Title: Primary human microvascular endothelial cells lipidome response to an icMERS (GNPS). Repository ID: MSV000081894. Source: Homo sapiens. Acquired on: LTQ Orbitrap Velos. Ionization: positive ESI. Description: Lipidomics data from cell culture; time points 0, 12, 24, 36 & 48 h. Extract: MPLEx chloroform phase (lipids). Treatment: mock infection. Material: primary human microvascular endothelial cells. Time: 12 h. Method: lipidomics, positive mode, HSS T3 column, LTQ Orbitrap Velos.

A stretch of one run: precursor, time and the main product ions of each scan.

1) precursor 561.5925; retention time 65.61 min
|mz|rel. int.|
|-----|-----|
|123.0964|54|
|125.0751|28|
|151.1337|40|
|165.2150|67|
|179.1490|37|
|193.1804|35|
|207.1814|35|
|309.2957|30|
|351.3573|42|
|352.4131|31|
|365.2827|29|
|379.2942|40|
|393.4023|46|
|407.4670|32|
|421.4568|34|
|435.4782|53|
|449.4487|32|
|463.5228|35|
|477.5581|67|
|491.6590|35|
|501.5359|28|
|503.5561|89|
|505.4724|46|
|519.5563|60|
|525.5467|85|
|542.8239|94|
|543.6078|999|
|544.6445|55|

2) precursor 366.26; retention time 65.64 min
|mz|rel. int.|
|-----|-----|
|99.0907|48|
|123.1575|65|
|124.1391|53|
|125.1661|52|
|135.1163|50|
|212.2618|42|
|226.2597|64|
|234.2598|42|
|239.9958|98|
|251.1442|41|
|252.1503|76|
|282.3249|110|
|284.3408|54|
|291.2361|41|
|293.2514|62|
|295.3265|40|
|305.0721|42|
|308.2630|43|
|309.1621|40|
|310.1991|81|
|311.3263|54|
|320.2328|68|
|321.2540|56|
|322.3414|157|
|330.1677|58|
|339.3824|87|
|348.3925|999|
|349.3862|468|

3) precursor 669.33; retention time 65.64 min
|mz|rel. int.|
|-----|-----|
|264.2677|302|
|270.2786|193|
|282.2787|416|
|300.2888|328|
|324.3616|996|
|352.3928|999|
|368.3878|201|
|436.4866|316|
|464.5179|301|
|468.4761|410|
|478.5341|191|
|482.4916|679|
|496.5078|466|
|510.5220|725|
|511.5276|186|
|524.5385|758|
|525.5412|218|
|538.5536|683|
|539.5569|186|
|552.5698|676|
|566.5854|830|
|580.6014|830|
|581.6040|218|
|594.6167|893|
|595.6202|252|
|608.6321|424|
|650.6872|665|
|651.6864|288|

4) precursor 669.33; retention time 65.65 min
|mz|rel. int.|
|-----|-----|
|295.2842|55|
|324.3780|93|
|340.2455|47|
|352.4298|87|
|368.4499|21|
|464.5611|31|
|468.5618|34|
|496.5591|39|
|510.5706|62|
|520.6777|23|
|524.6279|52|
|525.5640|25|
|538.6373|56|
|539.5611|25|
|552.6149|53|
|553.6656|24|
|566.6619|68|
|567.6953|32|
|580.6520|72|
|581.7021|31|
|594.6710|62|
|595.7298|33|
|608.7535|34|
|613.5557|30|
|632.7213|59|
|633.7173|47|
|650.7329|999|
|651.7725|707|

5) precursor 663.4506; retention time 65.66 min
|mz|rel. int.|
|-----|-----|
|551.3362|154|
|607.3845|999|
|644.7466|37|
|645.6850|65|

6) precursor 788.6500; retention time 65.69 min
|mz|rel. int.|
|-----|-----|
|95.0849|22|
|97.1006|46|
|111.1164|33|
|184.0728|999|
|185.0764|41|
|313.2729|106|
|314.2762|131|
|315.2791|59|
|393.2946|21|
|395.3507|66|
|396.3542|130|
|397.3575|89|
|475.3720|22|
|603.5332|21|
|647.6313|353|
|648.6367|42|

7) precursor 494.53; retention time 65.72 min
|mz|rel. int.|
|-----|-----|
|370.4568|760|
|439.2756|999|
|476.5422|872|

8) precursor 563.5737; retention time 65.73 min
|mz|rel. int.|
|-----|-----|
|95.0848|561|
|97.1006|575|
|99.0800|182|
|107.0851|123|
|109.1007|999|
|110.1037|105|
|111.1163|522|
|113.0953|78|
|121.1007|188|
|123.1165|744|
|124.1197|128|
|125.0954|275|
|125.1317|199|
|135.1167|195|
|137.1321|435|
|139.1117|146|
|143.1058|168|
|149.1319|305|
|151.1475|320|
|163.1473|143|
|165.1634|136|
|167.1424|177|
|177.1632|122|
|191.1787|153|
|326.3727|69|
|505.5337|80|
|544.5878|136|
|545.5628|262|

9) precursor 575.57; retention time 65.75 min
|mz|rel. int.|
|-----|-----|
|137.0700|56|
|197.2258|60|
|237.2248|64|
|239.2220|68|
|265.2195|74|
|267.2061|68|
|281.1981|98|
|295.2293|60|
|309.2997|79|
|323.3322|106|
|337.3163|82|
|351.3626|88|
|365.3305|87|
|379.3500|78|
|393.3966|79|
|407.4178|85|
|421.4007|66|
|435.4622|56|
|449.3872|89|
|463.4857|59|
|491.4600|70|
|505.5267|55|
|517.6130|73|
|519.5450|80|
|539.5834|113|
|556.7319|81|
|557.6009|999|
|558.5632|55|

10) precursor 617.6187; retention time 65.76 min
|mz|rel. int.|
|-----|-----|
|238.2525|32|
|250.2525|276|
|252.2680|121|
|264.2678|999|
|268.2627|54|
|282.2785|194|
|354.3725|26|
|600.6076|22|

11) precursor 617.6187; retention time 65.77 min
|mz|rel. int.|
|-----|-----|
|250.2862|158|
|264.3081|569|
|264.9746|20|
|282.2944|53|
|354.4268|45|
|588.6783|149|
|599.9175|106|
|600.7041|999|

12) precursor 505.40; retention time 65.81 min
|mz|rel. int.|
|-----|-----|
|109.0647|116|
|123.1416|120|
|125.1337|99|
|137.0990|153|
|139.1322|68|
|151.1016|149|
|179.2056|144|
|193.1748|207|
|207.2164|52|
|235.2158|71|
|264.3190|87|
|267.3304|74|
|281.2983|62|
|295.2768|59|
|306.3132|125|
|319.3628|57|
|323.2094|67|
|337.4073|77|
|351.3572|133|
|365.3588|122|
|379.4693|120|
|407.4719|81|
|421.4764|139|
|449.4847|57|
|469.5547|41|
|486.5099|66|
|487.5066|999|
|488.4556|123|

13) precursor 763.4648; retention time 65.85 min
|mz|rel. int.|
|-----|-----|
|184.0622|209|
|185.0348|35|
|322.0544|79|
|389.4153|166|
|407.4191|329|
|448.5392|21|
|450.4401|23|
|578.5807|71|
|621.6924|331|
|622.7051|999|
|623.4406|25|
|686.5948|22|
|702.7692|66|
|703.8465|29|
|705.7924|21|
|727.8947|37|
|728.8412|26|
|744.8669|114|
|745.8257|140|
|746.5741|129|

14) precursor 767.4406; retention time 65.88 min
|mz|rel. int.|
|-----|-----|
|183.9101|31|
|339.9824|199|
|365.3295|164|
|375.3843|335|
|393.3995|999|
|493.4286|43|
|626.5762|63|
|633.7891|28|
|634.7585|27|
|647.6970|31|
|650.7911|25|
|669.6033|30|
|693.6409|32|
|709.8243|39|
|710.7973|33|
|711.6264|213|
|748.9768|119|
|749.9008|374|
|750.5635|246|

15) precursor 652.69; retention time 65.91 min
|mz|rel. int.|
|-----|-----|
|616.7585|108|
|634.7729|999|
|635.7497|190|

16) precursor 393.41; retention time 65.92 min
|mz|rel. int.|
|-----|-----|
|81.1050|55|
|83.1068|65|
|95.0931|244|
|97.0951|258|
|109.1021|218|
|111.1154|162|
|113.1395|20|
|123.0900|166|
|125.1313|100|
|137.1044|130|
|139.1860|44|
|151.1351|98|
|153.1777|26|
|165.1457|50|
|179.1802|21|
|193.1590|29|
|207.2200|22|
|281.2812|26|
|294.3257|26|
|295.3228|35|
|305.3188|148|
|319.3547|48|
|323.3125|210|
|375.4304|999|
|376.2694|131|

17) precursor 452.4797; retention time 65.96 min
|mz|rel. int.|
|-----|-----|
|327.0845|207|
|434.4509|999|
|435.4153|528|

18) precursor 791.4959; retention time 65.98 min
|mz|rel. int.|
|-----|-----|
|184.0007|27|
|322.0118|217|
|416.6935|21|
|434.3851|32|
|435.4995|999|
|605.6765|68|
|606.6371|436|
|649.7446|39|
|650.7676|38|
|772.8519|34|
|773.9660|121|
|774.5743|172|

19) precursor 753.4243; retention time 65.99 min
|mz|rel. int.|
|-----|-----|
|339.9328|240|
|361.3432|327|
|379.3347|999|
|380.0526|26|
|696.5826|54|
|697.5282|87|
|734.0771|22|
|735.0041|58|
|736.1646|495|

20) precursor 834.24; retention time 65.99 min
|mz|rel. int.|
|-----|-----|
|147.0651|146|
|149.0442|533|
|184.0726|721|
|185.0763|195|
|221.0834|719|
|222.0842|150|
|223.0795|160|
|225.0421|266|
|239.0939|224|
|266.9979|144|
|281.0500|583|
|282.0502|181|
|283.0470|237|
|285.0084|314|
|287.0043|115|
|299.0605|427|
|300.0602|139|
|301.0578|153|
|341.0164|270|
|343.0144|156|
|355.0685|999|
|356.0689|489|
|357.0661|678|
|359.0271|213|
|361.0239|158|
|400.9822|127|
|415.0351|156|
|417.0336|221|

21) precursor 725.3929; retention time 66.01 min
|mz|rel. int.|
|-----|-----|
|153.1675|22|
|333.3672|242|
|340.0515|207|
|351.3594|999|
|361.2637|51|
|362.3880|49|
|364.3511|144|
|365.3369|111|
|490.7516|21|
|529.5272|22|
|594.7713|50|
|612.7623|27|
|613.6478|45|
|624.7897|22|
|627.6633|43|
|651.6414|40|
|655.8002|23|
|665.6616|43|
|667.7393|46|
|668.6949|116|
|669.6385|402|
|689.6807|35|
|690.8918|34|
|697.8599|83|
|706.9467|220|
|707.8615|751|
|708.5616|325|

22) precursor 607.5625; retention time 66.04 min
|mz|rel. int.|
|-----|-----|
|137.1401|110|
|151.1520|85|
|153.1975|28|
|179.1981|46|
|249.2635|256|
|267.2554|999|
|285.3278|28|
|323.2910|61|
|325.3826|69|
|551.3645|267|
|588.7070|93|
|589.6685|180|
|590.7415|73|

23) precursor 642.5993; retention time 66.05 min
|mz|rel. int.|
|-----|-----|
|292.2997|35|
|324.3714|43|
|341.2923|999|
|342.3181|50|
|352.3674|34|
|369.2738|69|
|370.3302|78|
|371.4424|147|
|372.4119|91|
|373.3757|32|
|427.4695|253|
|428.4929|229|
|510.6012|189|
|511.6006|655|
|530.5455|35|
|579.7622|299|
|582.6700|37|
|585.7930|49|
|586.5339|278|
|587.5265|62|
|598.6029|36|
|606.6516|34|
|607.5972|980|
|608.6709|88|
|622.6010|30|
|624.0036|86|
|624.7202|702|
|625.6180|329|

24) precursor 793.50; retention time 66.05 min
|mz|rel. int.|
|-----|-----|
|209.2078|32|
|291.3394|30|
|322.1190|125|
|323.1387|119|
|324.0152|155|
|361.4339|58|
|417.4808|362|
|418.4800|206|
|419.4693|488|
|434.3428|35|
|435.4762|999|
|436.4842|517|
|437.4357|914|
|452.5126|37|
|493.4327|38|
|606.5538|67|
|607.7787|71|
|608.6395|193|
|647.5800|44|
|651.6149|32|
|652.7059|105|
|669.7234|91|
|681.6743|27|
|730.8318|44|
|737.7963|38|
|774.7812|76|
|775.9305|421|
|776.7000|478|

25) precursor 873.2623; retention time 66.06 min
|mz|rel. int.|
|-----|-----|
|184.0573|563|
|185.0347|37|
|594.5374|44|
|599.6692|80|
|616.6275|58|
|687.7067|999|
|688.6932|272|
|741.8964|41|
|746.7301|40|
|760.8880|41|
|772.8411|39|
|785.0013|57|
|785.9322|44|
|798.8109|34|
|799.9317|49|
|812.0043|37|
|812.8448|59|
|813.8627|123|
|814.8218|86|
|815.8969|45|
|817.8285|47|
|826.8494|41|
|829.7874|50|
|836.9944|58|
|837.9302|84|
|841.0301|34|
|854.9325|523|
|855.8439|268|

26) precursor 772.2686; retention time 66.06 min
|mz|rel. int.|
|-----|-----|
|147.0653|158|
|149.0445|569|
|167.0549|73|
|184.0729|70|
|207.0319|232|
|209.0110|68|
|221.0838|999|
|222.0840|21|
|225.0424|727|
|239.0943|317|
|266.9982|33|
|281.0504|445|
|285.0088|60|
|295.1021|58|
|299.0610|318|
|341.0170|22|
|355.0692|57|
|359.0280|20|

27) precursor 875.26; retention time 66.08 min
|mz|rel. int.|
|-----|-----|
|184.1030|299|
|437.4811|83|
|488.3506|80|
|489.5487|131|
|575.7575|126|
|601.5272|588|
|619.7179|158|
|657.7241|82|
|687.8102|99|
|688.7797|90|
|689.8502|585|
|690.7194|792|
|711.8136|74|
|781.9774|81|
|787.7377|102|
|801.8280|89|
|814.8066|116|
|815.7995|554|
|816.8154|184|
|818.9399|81|
|819.8747|182|
|830.9742|187|
|838.9062|275|
|840.0043|289|
|845.4954|129|
|856.8962|753|
|857.9606|999|
|866.2736|101|

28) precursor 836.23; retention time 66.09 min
|mz|rel. int.|
|-----|-----|
|147.0649|110|
|149.0444|495|
|151.0412|144|
|184.0728|361|
|221.0836|532|
|222.0838|221|
|223.0800|278|
|225.0422|205|
|239.0941|180|
|281.0500|380|
|282.0504|206|
|283.0476|364|
|285.0075|149|
|287.0053|160|
|299.0611|270|
|300.0606|146|
|301.0579|289|
|341.0155|135|
|342.0162|133|
|343.0143|235|
|355.0690|505|
|356.0694|499|
|357.0664|999|
|358.0657|343|
|359.0614|212|
|361.0244|203|
|402.9805|125|
|417.0336|193|

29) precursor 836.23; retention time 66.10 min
|mz|rel. int.|
|-----|-----|
|267.0827|53|
|269.0760|63|
|281.0756|168|
|282.0540|93|
|283.0806|172|
|284.0912|68|
|285.0079|43|
|355.0837|535|
|356.0980|495|
|357.1007|999|
|358.1154|407|
|359.0737|306|
|361.2860|136|
|429.0991|51|
|430.0974|60|
|431.1794|131|
|432.1911|50|
|433.1667|55|
|474.5582|73|
|475.7609|61|
|476.4475|937|
|504.3295|68|
|505.1411|163|
|506.1388|110|
|507.1674|105|
|651.7477|128|
|818.8568|208|
|819.5228|80|

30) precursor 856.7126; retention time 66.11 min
|mz|rel. int.|
|-----|-----|
|184.0469|999|
|592.5269|27|
|715.7712|799|
|837.9198|20|
|839.0019|44|

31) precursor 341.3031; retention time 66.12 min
|mz|rel. int.|
|-----|-----|
|95.0849|119|
|97.1005|53|
|103.0747|17|
|109.1007|93|
|111.1163|33|
|117.0908|8|
|121.1007|5|
|123.1164|46|
|125.0950|5|
|125.1319|6|
|135.1160|8|
|137.1318|20|
|139.1108|6|
|149.1317|7|
|151.1474|8|
|173.1524|6|
|187.1697|6|
|201.1848|6|
|249.2574|7|
|267.2676|22|
|285.2779|97|
|324.9855|17|
|341.3038|999|

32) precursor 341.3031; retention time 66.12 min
|mz|rel. int.|
|-----|-----|
|79.0286|27|
|81.0707|280|
|83.1169|168|
|85.0992|110|
|95.0935|369|
|97.1073|376|
|109.0782|345|
|123.1504|249|
|137.1569|158|
|139.1007|23|
|151.1625|104|
|153.1785|40|
|187.2358|26|
|193.2500|36|
|249.2596|124|
|267.2838|674|
|285.2933|999|
|323.3028|61|
|325.1261|32|
|326.1280|30|

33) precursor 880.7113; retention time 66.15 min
|mz|rel. int.|
|-----|-----|
|184.0523|999|
|510.5494|291|
|511.5651|141|
|592.5685|45|
|597.5789|46|
|598.5264|39|
|739.7219|955|
|768.7508|25|
|820.7363|81|
|821.7417|53|
|861.9311|78|
|862.8605|112|
|863.5941|63|

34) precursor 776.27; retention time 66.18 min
|mz|rel. int.|
|-----|-----|
|147.0653|157|
|149.0444|579|
|150.0433|80|
|151.0410|206|
|184.0728|999|
|207.0316|193|
|208.0315|68|
|209.0271|83|
|221.0837|874|
|222.0841|379|
|223.0802|600|
|224.0796|87|
|225.0420|521|
|226.0421|227|
|227.0388|340|
|239.0944|267|
|240.0943|98|
|241.0914|174|
|281.0501|226|
|282.0509|146|
|283.0475|270|
|295.1012|149|
|296.1027|92|
|297.0993|185|
|299.0607|148|
|300.0625|100|
|301.0584|204|
|357.0652|64|

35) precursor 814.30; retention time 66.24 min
|mz|rel. int.|
|-----|-----|
|184.0677|223|
|340.3817|24|
|392.3256|33|
|393.3329|31|
|420.3455|21|
|474.3769|143|
|475.3814|172|
|476.3904|32|
|502.4234|29|
|503.4406|31|
|629.6011|229|
|672.8589|29|
|673.6902|999|
|795.7550|183|
|796.7296|85|

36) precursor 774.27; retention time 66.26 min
|mz|rel. int.|
|-----|-----|
|147.0650|147|
|149.0442|551|
|150.0432|81|
|151.0408|89|
|167.0547|60|
|184.0729|151|
|207.0315|216|
|221.0836|999|
|222.0840|263|
|223.0804|293|
|225.0422|591|
|226.0422|130|
|227.0385|170|
|239.0940|334|
|240.0951|91|
|241.0909|80|
|281.0500|279|
|282.0500|110|
|283.0472|136|
|295.1019|217|
|296.1022|80|
|297.0991|107|
|299.0611|232|
|300.0607|80|
|301.0584|109|
|355.0682|74|
|357.0659|61|
|369.1202|68|

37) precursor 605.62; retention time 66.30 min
|mz|rel. int.|
|-----|-----|
|95.0848|522|
|97.1005|420|
|107.0850|220|
|109.1006|999|
|111.1163|311|
|115.0749|70|
|121.1006|285|
|123.1163|545|
|125.0956|227|
|125.1320|127|
|127.1111|73|
|135.1163|199|
|137.1320|322|
|139.1111|71|
|149.1319|424|
|153.1374|54|
|155.1172|148|
|163.1475|98|
|165.1633|116|
|167.1422|81|
|177.1631|70|
|179.1789|51|
|191.1788|170|
|193.1946|44|
|265.2523|90|
|282.2790|48|
|366.3730|47|
|587.6087|130|

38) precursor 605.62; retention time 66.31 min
|mz|rel. int.|
|-----|-----|
|137.0767|26|
|149.1268|53|
|151.1323|39|
|165.2129|26|
|167.1664|22|
|191.2261|83|
|193.2489|24|
|265.2941|66|
|267.1066|38|
|321.3912|23|
|338.3492|36|
|366.3747|30|
|465.4374|25|
|479.5101|26|
|492.5471|75|
|507.5919|21|
|521.5856|25|
|529.5611|49|
|531.5958|22|
|537.5337|27|
|545.5798|22|
|547.6754|57|
|548.5504|27|
|549.5864|52|
|569.6006|362|
|586.7196|143|
|587.6197|999|
|588.5917|41|

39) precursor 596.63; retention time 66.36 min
|mz|rel. int.|
|-----|-----|
|173.0955|94|
|201.1483|311|
|239.2209|207|
|240.2387|181|
|267.2973|361|
|268.2871|479|
|295.3382|339|
|296.3236|603|
|297.2973|211|
|301.3255|69|
|309.3629|36|
|323.3455|215|
|324.3671|450|
|325.3468|94|
|328.4016|83|
|492.5935|38|
|521.5945|102|
|522.6172|78|
|534.6953|48|
|536.6127|102|
|538.7135|37|
|543.6705|122|
|550.6088|68|
|560.6710|54|
|561.6517|332|
|577.6370|184|
|578.6910|720|
|579.6199|999|

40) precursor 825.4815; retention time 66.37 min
|mz|rel. int.|
|-----|-----|
|124.9996|25|
|184.0728|999|
|185.0763|97|
|451.4514|37|
|531.2278|32|
|587.2899|107|
|643.3534|93|
|657.3700|44|
|713.4295|519|
|769.4924|348|

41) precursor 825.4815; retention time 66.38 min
|mz|rel. int.|
|-----|-----|
|184.0842|42|
|451.5228|786|
|699.4904|63|
|713.6302|39|
|767.8228|22|
|769.6068|352|
|806.6888|53|
|808.3881|999|

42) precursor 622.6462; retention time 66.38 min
|mz|rel. int.|
|-----|-----|
|95.0849|10|
|109.1007|9|
|267.2673|205|
|268.2712|17|
|295.2987|18|
|296.3301|19|
|300.3249|21|
|310.3094|24|
|323.3299|352|
|324.3334|39|
|352.3925|22|
|356.3876|19|
|366.3719|19|
|593.6400|30|
|594.6449|9|
|604.6385|55|
|605.6409|14|
|622.6471|999|

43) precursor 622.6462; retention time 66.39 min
|mz|rel. int.|
|-----|-----|
|267.3177|839|
|295.3350|83|
|296.3551|38|
|310.3531|110|
|324.3762|59|
|328.3957|36|
|338.3879|77|
|356.4397|176|
|576.6999|44|
|587.7888|60|
|592.8583|40|
|593.7629|155|
|594.7263|63|
|603.7411|101|
|604.7325|999|
|605.6736|183|

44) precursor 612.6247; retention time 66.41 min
|mz|rel. int.|
|-----|-----|
|129.1199|78|
|141.1728|68|
|143.1308|97|
|163.1590|59|
|191.1836|247|
|233.2446|63|
|264.2734|349|
|355.0651|124|
|356.1885|128|
|357.1036|281|
|540.5758|60|
|541.4860|72|
|547.5483|197|
|549.6281|125|
|552.6883|81|
|554.4684|64|
|555.6383|74|
|556.5643|165|
|559.6391|144|
|561.7337|142|
|563.7355|79|
|566.6732|103|
|576.6741|123|
|577.6505|324|
|578.8027|72|
|593.8331|306|
|594.6556|999|
|595.6507|278|

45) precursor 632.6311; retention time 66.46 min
|mz|rel. int.|
|-----|-----|
|252.3187|24|
|264.3118|781|
|282.3113|66|
|368.4497|54|
|602.6871|160|
|614.6511|999|
|615.3837|22|

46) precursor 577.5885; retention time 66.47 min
|mz|rel. int.|
|-----|-----|
|165.1551|22|
|265.2908|32|
|339.3856|21|
|353.4114|25|
|367.3777|23|
|437.4334|30|
|451.4512|29|
|479.5513|20|
|503.5869|23|
|517.6226|38|
|519.5930|133|
|520.6298|22|
|521.5864|42|
|527.5858|63|
|535.6506|54|
|541.6328|131|
|545.5955|57|
|558.6533|110|
|559.6231|999|
|560.6466|84|

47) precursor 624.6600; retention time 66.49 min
|mz|rel. int.|
|-----|-----|
|267.3154|288|
|268.3222|257|
|296.3564|46|
|300.3520|999|
|301.2793|62|
|323.3666|412|
|324.3736|530|
|325.3408|83|
|328.3741|65|
|338.4213|53|
|357.4118|71|
|605.7067|169|
|606.7069|340|

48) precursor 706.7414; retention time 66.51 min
|mz|rel. int.|
|-----|-----|
|184.0700|124|
|534.7936|22|
|535.6165|69|
|536.6488|108|
|580.4517|32|
|643.6622|41|
|645.7160|21|
|646.6629|29|
|648.8401|56|
|650.8067|34|
|651.5538|193|
|653.8072|28|
|659.8196|29|
|660.9106|23|
|661.8478|34|
|670.9557|53|
|671.8058|90|
|688.1194|34|
|688.8199|378|
|689.7231|999|

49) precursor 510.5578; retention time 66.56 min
|mz|rel. int.|
|-----|-----|
|254.3328|204|
|282.3321|141|
|296.3782|291|
|356.4753|224|
|492.6442|999|
|493.6316|556|

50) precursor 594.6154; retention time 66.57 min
|mz|rel. int.|
|-----|-----|
|239.2709|515|
|267.2950|985|
|272.2872|80|
|283.3070|31|
|295.2910|999|
|296.0511|31|
|297.1891|40|
|300.3218|119|
|311.3404|36|
|323.3517|582|
|325.3955|31|
|339.3614|27|
|366.3713|24|
|394.4833|31|
|395.4521|32|
|409.5028|21|
|423.4592|29|
|451.5009|32|
|536.7443|22|
|541.6206|32|
|548.7212|30|
|559.6270|176|
|576.6511|552|
|577.6183|890|

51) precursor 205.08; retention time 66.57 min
|mz|rel. int.|
|-----|-----|
|135.0795|999|
|149.0587|450|
|149.1317|880|
|150.1789|411|
|163.1104|470|
|177.0905|660|
|177.1257|721|
